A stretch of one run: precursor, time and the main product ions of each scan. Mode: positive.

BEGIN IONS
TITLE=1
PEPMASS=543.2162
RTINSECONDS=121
281.8913 12
283.1033 100
284.1072 27
285.1384 13
309.9886 11
332.1450 14
335.0815 12
345.0726 18
359.2485 12
363.0837 22
410.4077 11
416.8881 13
453.9270 12
480.4791 18
END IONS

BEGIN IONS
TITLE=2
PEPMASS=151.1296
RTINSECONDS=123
93.0564 8
106.0647 13
110.0115 8
110.9751 12
112.9576 9
120.0806 23
130.9683 8
132.0016 10
134.0955 49
135.1029 100
136.1094 14
139.9828 7
149.1174 9
151.1307 36
END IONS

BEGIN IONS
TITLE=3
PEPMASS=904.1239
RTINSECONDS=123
240.9993 7
283.0653 6
283.1017 11
284.1067 6
513.0827 5
557.9023 4
591.2690 5
644.0090 100
645.0101 13
645.9883 4
705.9921 7
719.2154 6
726.9373 5
824.8853 6
END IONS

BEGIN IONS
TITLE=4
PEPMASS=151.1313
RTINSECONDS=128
105.0587 7
106.0012 8
106.0606 9
107.0724 7
108.9869 8
111.9773 10
120.0790 19
122.0976 7
132.0009 12
134.0953 28
134.9452 7
135.1034 100
146.9937 8
151.1312 22
END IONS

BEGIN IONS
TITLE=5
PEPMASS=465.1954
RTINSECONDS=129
103.0529 11
120.0801 19
143.0849 30
171.0784 22
189.0897 12
205.0787 43
233.1306 11
318.1285 46
319.1391 16
399.0334 11
427.9732 11
437.0831 11
444.0802 12
465.1966 100
END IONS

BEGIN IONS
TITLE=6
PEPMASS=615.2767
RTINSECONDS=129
129.1029 38
177.1047 15
210.1057 17
223.1243 14
240.1382 26
241.1385 20
247.1062 42
278.1514 20
290.9244 14
309.2036 16
351.1656 17
401.9767 14
418.3361 14
615.2766 100
END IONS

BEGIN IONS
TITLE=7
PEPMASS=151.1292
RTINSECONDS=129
106.0606 10
111.0116 13
118.0610 10
120.0797 21
122.0581 8
122.0933 8
128.9514 11
132.0020 17
134.0962 38
135.0016 10
135.1042 100
136.0984 16
137.1156 12
151.1298 38
END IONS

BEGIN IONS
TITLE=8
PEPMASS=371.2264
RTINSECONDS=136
113.0042 16
127.0858 46
155.0789 20
213.9105 14
215.1375 100
216.1405 30
225.1414 15
286.1240 15
297.9936 13
318.9990 25
325.2306 18
349.0035 18
359.0110 14
371.2231 69
END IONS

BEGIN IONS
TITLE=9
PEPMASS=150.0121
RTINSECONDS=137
91.0496 6
94.0611 6
106.0647 13
107.0735 7
110.9718 7
114.9825 7
120.0812 9
121.0881 7
128.9582 8
132.0043 14
134.0959 42
135.1031 100
136.1079 11
150.0120 6
END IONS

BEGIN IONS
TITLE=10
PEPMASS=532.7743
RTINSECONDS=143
127.0871 11
155.0801 15
174.0772 7
283.1424 7
353.9795 7
437.4867 7
440.4264 8
455.7401 7
467.1884 7
474.5386 6
495.2608 10
530.2522 9
530.7393 11
532.7751 100
END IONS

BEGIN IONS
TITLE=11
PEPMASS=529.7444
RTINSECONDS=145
171.0743 73
299.1284 40
316.0201 39
345.9155 49
355.2087 40
365.0699 42
399.1865 39
409.6542 45
425.3829 47
454.9962 50
477.0826 51
479.2280 40
495.2536 42
529.7508 100
END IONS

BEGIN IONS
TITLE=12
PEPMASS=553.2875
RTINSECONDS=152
255.1445 17
285.1521 26
287.1652 17
334.1808 18
357.1882 18
358.1706 18
396.1959 20
439.2285 20
455.4336 17
464.1864 18
467.2530 21
544.7992 17
546.6216 17
553.2881 100
END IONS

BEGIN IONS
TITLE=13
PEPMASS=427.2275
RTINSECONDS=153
129.0647 18
129.1051 16
143.0830 29
143.1179 17
155.0866 17
187.0713 30
224.9324 17
263.1119 18
312.1674 17
320.9606 18
324.0988 18
363.2010 100
363.6975 51
414.5023 17
END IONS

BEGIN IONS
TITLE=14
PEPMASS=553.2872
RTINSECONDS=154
129.1006 19
157.0970 14
228.1316 20
255.1445 13
293.1964 15
334.6799 14
342.1787 17
410.0008 13
450.7019 14
475.2359 29
486.7257 14
541.7794 14
547.2734 19
553.2892 100
END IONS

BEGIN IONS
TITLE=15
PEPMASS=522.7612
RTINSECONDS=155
131.1188 14
171.0769 23
177.1018 16
226.1190 18
235.1008 13
318.1288 100
319.1335 21
350.0030 13
355.1001 13
373.1656 16
397.6750 13
468.1785 14
506.5492 14
522.7615 71
END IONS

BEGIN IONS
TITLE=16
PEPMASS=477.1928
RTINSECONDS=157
140.0701 12
235.0673 27
249.0837 11
250.1276 12
295.1387 11
318.8641 11
319.1769 11
335.1115 13
378.1296 15
386.2371 12
434.5115 14
459.3241 12
473.2218 12
477.1947 100
END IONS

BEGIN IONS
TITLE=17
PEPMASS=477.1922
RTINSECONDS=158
143.0750 9
166.0861 9
172.0743 9
187.1135 10
220.9358 11
263.0603 15
328.2755 12
357.1770 10
378.1241 16
414.6564 9
416.4008 11
428.8672 9
451.2387 9
477.1939 100
END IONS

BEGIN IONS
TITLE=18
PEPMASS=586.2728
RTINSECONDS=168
130.1042 18
187.0667 17
214.1346 15
268.1295 15
375.7021 17
390.1737 16
465.1987 22
473.5072 15
504.7946 15
518.3797 15
575.7826 27
577.2656 18
583.7053 15
586.2761 100
END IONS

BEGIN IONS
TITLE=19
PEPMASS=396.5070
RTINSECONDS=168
172.8792 58
193.9951 58
216.0786 59
249.9543 62
274.0968 58
295.1008 61
317.1181 73
332.1199 100
332.3264 59
351.1133 58
365.9982 58
366.9926 83
378.1402 59
380.6522 64
END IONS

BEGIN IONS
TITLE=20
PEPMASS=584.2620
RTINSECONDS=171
205.0706 66
275.9383 65
384.8536 73
399.2163 69
400.2372 75
404.0583 71
444.9950 66
524.2007 81
529.5914 79
547.2734 70
547.8881 100
560.2789 66
567.5381 67
575.7797 83
END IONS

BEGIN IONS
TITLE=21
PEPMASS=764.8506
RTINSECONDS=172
171.0779 19
260.1231 99
261.1363 44
262.1309 26
478.2179 17
506.7266 22
562.7690 17
634.7729 17
642.5587 17
657.7161 16
684.3218 17
692.8127 31
728.3465 17
764.8458 100
END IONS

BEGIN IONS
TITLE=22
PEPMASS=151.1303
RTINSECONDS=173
94.0671 5
104.0107 4
110.9802 5
114.9718 5
120.0780 13
122.0603 6
132.0022 9
134.0955 33
135.1032 100
136.1056 5
137.1062 4
148.1082 5
149.1175 4
151.1291 26
END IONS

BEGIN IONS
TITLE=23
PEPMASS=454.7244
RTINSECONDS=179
128.0309 13
143.1154 14
166.0796 14
189.0869 100
227.1226 15
315.6664 15
325.1493 14
364.1349 16
365.7774 13
368.1908 19
397.9804 14
410.1860 14
411.6545 15
452.6685 16
END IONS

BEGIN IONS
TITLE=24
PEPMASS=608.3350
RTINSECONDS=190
155.0809 47
183.1496 30
244.1193 16
332.3228 18
351.7065 15
414.2369 16
456.9341 15
511.2857 19
517.7321 16
518.2501 16
553.3987 16
563.9073 16
599.2372 18
608.3412 100
END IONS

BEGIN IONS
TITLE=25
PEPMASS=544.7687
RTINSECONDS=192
120.0792 31
171.0783 22
205.0972 19
244.1281 20
244.1654 19
301.1826 30
372.2223 22
442.7266 100
443.2265 61
443.7329 44
507.7260 20
513.2426 24
528.3187 22
544.7640 23
END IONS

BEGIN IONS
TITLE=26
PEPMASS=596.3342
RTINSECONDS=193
127.0867 17
169.1330 17
215.1379 29
226.1176 16
226.1608 14
229.1552 17
297.1884 13
354.2099 14
382.2096 16
452.7024 14
503.2174 13
530.8744 13
579.7740 14
596.3384 100
END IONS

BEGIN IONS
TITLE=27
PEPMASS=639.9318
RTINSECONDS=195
257.0682 59
282.1408 100
284.9101 60
325.1566 60
327.1586 62
428.1996 64
447.7322 59
511.2182 65
553.9326 62
582.0142 75
592.7170 65
621.5844 60
635.2944 67
639.9368 78
END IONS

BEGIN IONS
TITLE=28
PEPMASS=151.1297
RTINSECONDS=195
106.0655 9
109.0908 14
110.0074 10
116.9251 9
120.0773 11
121.0854 11
122.0559 8
127.8891 8
132.0024 18
134.0950 64
135.1041 100
136.1075 35
136.9362 10
151.1295 60
END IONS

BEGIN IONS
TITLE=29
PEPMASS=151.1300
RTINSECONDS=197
94.0633 7
102.9579 6
106.0627 5
107.0838 5
110.0053 5
110.9725 11
119.0730 7
120.0802 11
132.0013 5
134.0965 33
135.1037 100
136.1055 15
136.9281 6
151.1308 16
END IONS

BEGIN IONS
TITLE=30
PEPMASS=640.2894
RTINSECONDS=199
282.1320 34
340.1579 34
357.1727 100
396.2235 37
434.1919 32
455.8159 40
467.4035 35
496.7737 32
550.5605 49
564.0869 34
592.2374 33
611.2622 38
636.9403 32
640.2966 53
END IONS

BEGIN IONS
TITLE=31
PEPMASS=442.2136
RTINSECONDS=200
116.0705 15
233.1251 100
234.1251 14
295.1146 13
306.0626 10
321.6847 12
399.1366 12
402.1602 11
413.1985 11
438.1862 13
439.1742 14
439.5162 11
440.2091 10
442.2089 23
END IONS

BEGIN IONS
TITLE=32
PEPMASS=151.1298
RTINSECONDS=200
91.0533 8
95.0754 11
116.9929 9
120.0772 15
123.1025 9
128.0197 9
131.9953 10
134.0965 51
134.9336 8
135.1039 100
136.1059 11
137.1039 8
148.1130 9
151.1306 22
END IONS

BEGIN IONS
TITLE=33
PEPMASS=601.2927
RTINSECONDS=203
143.0806 37
228.1375 16
285.1201 19
301.1833 19
355.1824 16
472.8838 15
508.2662 79
508.7635 27
511.2135 18
540.4736 16
549.4355 15
593.2645 15
599.2614 19
601.2916 100
END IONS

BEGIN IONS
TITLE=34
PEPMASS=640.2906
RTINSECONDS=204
155.0791 20
171.0752 32
183.1464 23
272.1685 23
318.1258 46
339.1657 24
396.1887 38
411.7404 28
415.1762 28
496.7651 40
497.2629 37
585.2515 100
586.2522 29
612.3135 64
END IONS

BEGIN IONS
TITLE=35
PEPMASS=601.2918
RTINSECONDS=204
159.0768 14
171.0742 26
187.0711 11
226.1553 10
285.1138 18
301.1843 14
406.1532 10
406.1934 11
414.2336 29
508.2616 37
508.7620 20
574.2834 10
580.1095 10
601.2948 100
END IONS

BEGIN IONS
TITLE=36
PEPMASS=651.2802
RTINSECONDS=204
215.1436 24
260.1236 37
301.1281 19
318.1323 25
352.1471 24
359.1656 21
368.1946 24
553.6235 21
558.2500 34
585.2451 20
607.2276 22
622.0260 24
629.7334 21
651.2809 100
END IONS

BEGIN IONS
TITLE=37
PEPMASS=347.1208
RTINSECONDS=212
96.0424 14
193.0899 14
197.0803 15
199.0843 19
207.0791 13
213.9979 17
220.0522 13
226.0887 21
241.0970 27
242.0573 14
255.1159 13
269.1671 14
301.1234 20
347.1215 100
END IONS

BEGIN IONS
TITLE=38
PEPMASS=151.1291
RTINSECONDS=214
93.0718 7
94.0652 7
110.0074 9
111.0788 7
117.0662 6
119.0731 8
120.0806 11
122.0999 8
124.0184 8
132.0018 14
134.0961 46
135.1031 100
136.1049 21
151.1306 29
END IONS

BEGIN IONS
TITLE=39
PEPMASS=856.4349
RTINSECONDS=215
178.0649 26
252.1335 23
284.1222 51
306.1046 24
369.2140 26
397.2032 74
398.2152 44
400.9481 24
496.2701 27
497.2879 28
643.3289 51
644.0076 45
645.0115 29
856.4396 100
END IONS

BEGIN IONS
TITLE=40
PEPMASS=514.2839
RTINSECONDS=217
115.0209 7
142.0515 7
143.1274 7
159.0769 16
187.0712 20
229.1545 100
230.1569 12
263.1022 7
286.1382 11
383.1804 8
429.6876 7
438.9991 7
456.1899 7
514.2833 13
END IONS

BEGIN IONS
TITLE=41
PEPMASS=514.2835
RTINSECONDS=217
159.0753 13
229.1538 100
230.1592 13
241.1159 9
286.1306 10
312.1615 6
328.2248 17
335.1551 6
343.9861 7
357.9823 6
401.2269 6
456.9132 6
494.2097 6
503.5569 6
END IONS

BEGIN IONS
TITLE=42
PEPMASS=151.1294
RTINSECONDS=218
88.0121 7
94.0652 8
108.9890 7
110.9739 7
117.0667 7
120.0773 16
122.0889 9
132.0074 8
132.0753 8
134.0943 27
134.9314 7
135.1039 100
136.1071 24
151.1318 39
END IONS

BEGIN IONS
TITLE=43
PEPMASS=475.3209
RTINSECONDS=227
147.0782 7
202.1428 6
204.9880 6
231.0598 6
261.1496 7
267.1090 10
301.0821 13
311.1006 6
363.2053 6
440.7190 7
457.0875 7
472.2132 6
473.7284 8
475.3236 100
END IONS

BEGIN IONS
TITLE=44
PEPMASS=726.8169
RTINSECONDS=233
187.1191 18
260.1230 70
310.1537 21
326.1561 21
372.1546 35
475.2113 19
488.1752 23
581.1844 20
639.7723 22
649.1545 22
716.3389 32
723.9958 35
725.0190 19
726.8204 100
END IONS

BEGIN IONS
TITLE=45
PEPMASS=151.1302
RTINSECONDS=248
106.0065 8
107.0776 8
108.9848 6
110.0095 6
120.0823 6
128.9864 8
131.0185 6
132.0022 10
133.0148 7
134.0948 60
135.1033 100
136.1044 13
137.1086 11
151.1301 37
END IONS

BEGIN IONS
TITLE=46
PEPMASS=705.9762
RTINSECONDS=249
117.0705 8
230.1090 8
266.9935 10
316.1723 11
375.6982 10
401.1233 8
420.9780 10
454.7204 9
465.4093 10
491.2312 9
535.2121 13
589.1370 9
644.0103 100
645.0083 14
END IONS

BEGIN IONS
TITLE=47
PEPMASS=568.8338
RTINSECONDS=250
115.0849 8
133.0601 10
213.0831 15
226.1206 21
227.1175 13
228.1688 9
230.1135 100
231.1173 16
319.9702 7
329.1836 11
339.2003 12
468.2378 26
469.2475 9
568.8397 48
END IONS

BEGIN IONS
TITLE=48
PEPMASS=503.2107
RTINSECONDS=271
166.0860 11
183.0896 39
184.0768 73
186.1075 10
229.0973 100
229.1581 10
229.2119 12
231.0948 14
291.9911 11
326.2195 10
391.6571 14
424.6568 11
453.1301 13
503.2137 37
END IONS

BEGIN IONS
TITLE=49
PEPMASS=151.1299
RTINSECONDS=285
94.0710 6
95.0755 6
101.9085 8
106.0651 7
107.0696 8
110.0116 7
110.9725 13
120.0820 12
132.0022 10
134.0967 81
134.9430 7
135.1033 100
136.1095 15
151.1302 29
END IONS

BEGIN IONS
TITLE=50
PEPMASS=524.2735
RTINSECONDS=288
171.1478 41
199.1444 18
263.1280 7
345.9303 7
373.1413 7
401.1511 7
414.2146 11
425.2084 100
425.7090 42
426.2108 12
426.7087 17
449.2368 9
461.9593 7
524.2726 11
END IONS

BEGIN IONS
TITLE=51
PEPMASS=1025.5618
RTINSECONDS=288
163.0454 15
245.1342 18
425.2087 13
455.2725 34
486.2700 13
583.3209 36
584.3232 24
601.3583 14
683.4055 14
781.4717 14
810.3966 15
827.4254 41
828.4291 44
1025.5614 100
END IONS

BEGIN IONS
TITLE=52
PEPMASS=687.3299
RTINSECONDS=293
120.0828 14
167.0803 16
195.0731 15
217.0818 27
229.1542 100
309.1403 17
440.2502 40
441.2529 16
511.2271 13
534.2086 24
535.2253 18
619.2988 20
649.9957 17
687.3307 31
END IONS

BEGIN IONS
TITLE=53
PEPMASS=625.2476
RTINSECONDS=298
289.9424 7
290.9288 5
331.9520 5
393.9738 7
395.9663 4
415.9652 4
457.9798 4
475.9942 12
477.9918 9
478.9872 4
540.0076 9
541.0060 5
622.0281 100
623.0299 39
END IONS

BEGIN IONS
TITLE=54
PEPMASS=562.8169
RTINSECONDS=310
118.0869 32
171.1485 37
199.1449 37
217.1333 37
227.1008 59
229.1166 28
245.1192 33
342.1870 42
344.1804 92
405.2133 42
427.2731 28
463.7489 100
464.7523 27
472.2355 56
END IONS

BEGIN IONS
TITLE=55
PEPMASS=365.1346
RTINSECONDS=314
157.0781 9
184.9608 12
197.1205 12
199.0701 9
238.9522 10
301.9090 10
312.9601 14
317.0894 9
321.1138 12
337.9630 14
338.9772 11
341.1165 14
360.2602 11
365.1369 100
END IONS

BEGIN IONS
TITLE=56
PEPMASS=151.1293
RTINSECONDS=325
103.0549 4
105.0566 5
106.0688 5
107.0733 4
120.0796 22
124.0117 5
128.0219 4
132.0041 4
132.0766 4
134.0962 32
134.9210 4
135.1036 100
136.1033 16
151.1299 31
END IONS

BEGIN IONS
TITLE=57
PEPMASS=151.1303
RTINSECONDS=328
106.0640 6
107.0714 3
120.0807 14
121.0851 3
122.0965 7
132.0015 7
133.0055 3
134.0956 49
134.9405 4
135.1044 100
135.1371 3
136.1054 14
137.1085 4
151.1309 26
END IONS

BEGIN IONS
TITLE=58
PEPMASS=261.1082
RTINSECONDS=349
120.0828 12
123.9120 16
135.0030 16
140.9594 18
143.0702 14
147.0178 12
148.0065 13
182.9741 12
195.9878 16
203.8781 12
218.1020 16
222.0020 14
255.9971 15
261.1103 100
END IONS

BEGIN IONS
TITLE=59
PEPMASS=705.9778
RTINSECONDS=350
221.0864 12
224.0855 13
269.9185 17
361.2315 15
473.3731 19
476.2179 15
618.9821 17
622.0244 14
626.2573 13
632.9890 14
633.0240 14
644.0098 100
645.0039 21
705.9860 13
END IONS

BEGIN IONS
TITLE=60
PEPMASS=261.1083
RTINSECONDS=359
153.9411 11
175.0052 11
185.9500 8
189.0403 13
204.0031 13
208.9188 9
224.1003 9
226.1039 9
234.0826 8
234.9969 9
237.9994 10
239.0814 9
242.9248 10
261.1103 100
END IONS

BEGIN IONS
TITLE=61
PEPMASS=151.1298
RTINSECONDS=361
104.0472 4
106.0646 6
107.0713 5
110.0469 6
118.0652 5
119.0751 4
120.0787 16
122.0602 6
126.9679 6
133.0904 5
134.0957 44
135.1031 100
136.1060 19
151.1306 45
END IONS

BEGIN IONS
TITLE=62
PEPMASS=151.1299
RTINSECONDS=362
101.9526 3
120.0802 14
122.0966 3
132.0775 3
134.0956 37
135.1038 100
136.1079 10
151.1294 18
END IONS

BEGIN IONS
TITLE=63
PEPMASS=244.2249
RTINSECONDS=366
98.9844 15
100.0704 17
105.9397 18
116.9714 15
142.1599 15
156.9759 18
163.1479 33
165.1333 15
177.9558 15
208.1658 22
212.9161 17
226.2151 100
227.2184 16
244.2281 39
END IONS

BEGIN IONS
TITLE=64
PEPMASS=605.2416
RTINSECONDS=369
125.0711 16
149.1320 14
167.0029 15
181.0951 100
182.0980 29
183.1032 12
278.9387 12
313.8408 15
380.1223 12
390.3072 12
426.9894 13
443.9037 16
477.9042 12
521.6880 16
END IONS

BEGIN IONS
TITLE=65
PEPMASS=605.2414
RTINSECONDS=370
125.0714 9
130.0520 7
181.0968 100
182.0990 12
183.1005 9
240.9343 8
321.1458 8
377.0727 7
429.1552 9
441.0152 8
452.5286 7
458.2664 8
486.0659 12
567.5234 7
END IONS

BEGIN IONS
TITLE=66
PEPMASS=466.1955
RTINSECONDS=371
124.0405 10
285.1282 21
304.1173 16
339.2297 11
358.0348 11
364.1590 25
371.1715 14
378.1467 20
406.1759 15
407.1683 11
415.9863 13
441.7552 11
451.1621 12
466.1974 100
END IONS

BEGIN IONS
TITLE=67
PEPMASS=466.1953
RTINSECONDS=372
285.1228 19
286.1234 18
304.1178 19
317.1247 17
333.1460 16
334.1573 17
343.1382 16
374.1258 17
392.1597 25
406.1816 17
417.0423 17
451.1794 31
464.1792 17
466.1973 100
END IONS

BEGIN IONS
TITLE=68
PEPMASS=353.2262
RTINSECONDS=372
105.0688 9
164.1220 9
199.9583 11
214.9945 8
235.1158 9
243.0706 9
246.0740 9
254.9758 9
291.1825 9
309.9288 8
320.9888 8
337.8271 9
338.0137 10
353.2289 100
END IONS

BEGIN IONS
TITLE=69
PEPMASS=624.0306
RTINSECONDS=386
477.9914 4
540.0068 11
541.0077 3
558.0139 4
622.0290 100
624.0275 3
END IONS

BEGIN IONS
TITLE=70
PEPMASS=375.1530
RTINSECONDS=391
122.0625 16
200.0934 18
213.1015 36
214.1050 18
215.1144 15
272.1126 29
273.1204 23
274.1233 16
313.3194 16
332.1476 25
341.8669 17
347.1562 16
358.6604 16
375.1545 100
END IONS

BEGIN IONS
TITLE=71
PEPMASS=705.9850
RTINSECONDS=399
144.0789 12
173.0362 11
241.1445 13
257.1223 11
353.1859 12
356.1694 11
390.9838 13
422.0319 11
441.2953 13
513.1817 11
516.9577 11
572.5840 14
644.0097 100
645.0156 20
END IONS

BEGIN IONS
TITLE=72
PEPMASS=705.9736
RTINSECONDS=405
217.1389 12
324.2204 12
375.8448 18
401.8249 14
461.4716 14
554.8555 13
602.0172 15
622.9394 12
623.9283 14
627.2136 13
644.0090 100
645.0052 30
646.0299 20
673.2924 12
END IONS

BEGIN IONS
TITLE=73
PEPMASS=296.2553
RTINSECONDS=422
101.0044 15
101.9487 15
149.0130 9
158.9595 12
174.9711 16
196.1996 11
216.9485 15
221.1340 14
221.8715 10
248.9737 13
257.2430 10
265.9637 11
280.0632 13
296.2552 100
END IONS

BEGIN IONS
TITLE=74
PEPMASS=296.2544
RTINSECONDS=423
117.9313 13
121.0991 11
194.9861 11
202.1173 12
210.0192 11
214.1435 12
217.9757 15
222.0791 12
226.0711 13
239.2354 28
243.0491 12
256.9948 12
273.0600 14
296.2565 100
END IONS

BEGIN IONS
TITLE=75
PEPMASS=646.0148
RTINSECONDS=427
182.0867 5
226.1189 5
237.1190 6
271.1153 7
295.1043 6
316.1014 5
345.3493 5
357.0903 5
440.9571 5
479.9993 5
543.9306 5
593.8511 5
616.2777 11
644.0126 100
END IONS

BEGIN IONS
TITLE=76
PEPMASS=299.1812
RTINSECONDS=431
137.9629 14
157.1057 12
170.9874 11
199.1461 12
212.9802 16
253.9951 17
254.9356 15
257.2496 28
259.0089 12
266.1066 14
267.1122 22
274.9841 17
279.2265 12
299.1846 100
END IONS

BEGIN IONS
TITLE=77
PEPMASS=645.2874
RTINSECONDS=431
253.0887 31
288.0564 27
297.1171 33
327.1299 33
364.2036 29
403.1814 31
494.2322 67
495.2214 29
522.2233 32
552.8046 35
581.2335 100
582.2355 35
613.2595 46
615.2793 34
END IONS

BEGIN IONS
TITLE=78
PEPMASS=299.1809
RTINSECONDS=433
97.1005 11
130.0635 13
141.0209 14
173.1489 12
184.1417 12
193.1563 12
241.1571 15
255.0365 12
259.0826 12
263.9585 16
264.9035 13
275.1293 17
281.1802 12
299.1820 100
END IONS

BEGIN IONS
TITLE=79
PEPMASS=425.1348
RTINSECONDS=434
213.9309 9
258.1159 9
270.1376 9
281.1431 9
295.1870 10
340.6720 12
365.1155 9
372.9030 11
373.1336 9
379.2092 12
387.8461 10
401.1033 10
402.6513 12
425.1357 100
END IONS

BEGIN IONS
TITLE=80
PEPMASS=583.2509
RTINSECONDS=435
251.1147 6
281.1474 6
297.1276 6
304.1173 14
306.1608 7
343.1298 8
402.1776 10
481.2204 7
509.2225 7
523.2329 6
565.2534 9
568.2256 12
569.2386 9
583.2540 100
END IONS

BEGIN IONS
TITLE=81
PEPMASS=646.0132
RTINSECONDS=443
341.1130 4
388.1559 4
402.4038 4
416.1929 9
446.2133 4
451.2090 4
498.8741 4
527.8798 4
581.2378 20
582.2406 10
583.2377 5
610.1360 4
613.2600 14
644.0105 100
END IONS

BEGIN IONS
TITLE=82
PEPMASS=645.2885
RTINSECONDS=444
331.1630 13
386.1799 30
414.1776 12
416.1973 39
433.2056 18
449.2285 11
521.2217 12
540.4045 11
581.2354 100
582.2414 33
583.2425 12
613.2596 24
614.2667 24
622.0339 14
END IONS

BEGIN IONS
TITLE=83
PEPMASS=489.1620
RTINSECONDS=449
194.9942 14
231.9467 13
281.9479 17
286.3090 14
290.0354 13
300.1030 13
304.0914 13
329.0761 14
377.1190 14
400.3818 16
453.1898 14
454.1896 13
469.0137 14
489.1681 100
END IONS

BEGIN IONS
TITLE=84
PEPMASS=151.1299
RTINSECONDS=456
91.0515 3
106.0647 6
120.0795 10
121.0816 3
122.0933 3
134.0969 25
135.1044 100
136.1069 16
148.1119 3
151.1298 17
END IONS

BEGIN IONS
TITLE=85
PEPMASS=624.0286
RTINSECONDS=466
289.9428 4
351.9580 4
393.9691 5
413.9771 4
455.9879 7
477.9897 4
540.0048 12
541.0127 3
558.0107 4
622.0289 100
END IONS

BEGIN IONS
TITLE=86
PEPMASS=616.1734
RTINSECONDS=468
498.1497 7
499.1488 6
555.1600 8
556.1722 5
557.1636 89
558.1655 30
559.1720 7
601.1569 3
613.2911 4
614.1760 6
616.1763 100
END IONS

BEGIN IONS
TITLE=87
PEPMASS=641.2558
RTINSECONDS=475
191.0707 30
207.1076 27
271.1024 35
279.1091 26
295.1054 28
313.1205 67
323.1020 100
355.1276 37
356.1292 34
370.9225 26
527.4910 26
619.2494 25
638.6558 28
641.2541 100
END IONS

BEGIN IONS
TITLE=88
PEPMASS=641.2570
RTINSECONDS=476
115.0550 34
211.0906 36
239.1186 34
254.1282 34
280.1098 48
302.0821 33
313.1186 41
313.1890 33
355.1240 68
369.4253 33
504.9825 33
557.1680 42
608.9468 32
641.2591 100
END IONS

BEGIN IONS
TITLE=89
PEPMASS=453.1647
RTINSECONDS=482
158.9947 13
181.0436 14
263.9519 12
292.1205 14
319.8705 14
323.3754 13
340.8337 16
341.2374 12
367.8931 13
381.0330 15
407.0883 13
407.8798 14
422.0567 15
453.1646 100
END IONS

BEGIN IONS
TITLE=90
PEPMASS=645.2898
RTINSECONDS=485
304.1310 21
344.1821 32
386.1865 45
398.1908 25
416.1943 100
417.1947 33
432.1931 18
448.2263 28
521.2264 19
581.2297 45
613.2641 54
614.2657 39
615.2559 34
643.2607 24
END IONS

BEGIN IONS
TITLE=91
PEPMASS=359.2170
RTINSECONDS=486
132.8793 10
159.9345 12
227.0956 10
229.1155 11
229.9688 9
311.0898 23
316.1014 10
325.9536 14
330.9889 9
333.9719 10
334.0847 9
337.9993 10
353.0663 11
359.2175 100
END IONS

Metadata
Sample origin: Streptococcus sp. C150
Mass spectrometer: maXis
Run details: material: biofilm extract
Dataset: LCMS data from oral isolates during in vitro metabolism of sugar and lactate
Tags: oral bacteria
Accession: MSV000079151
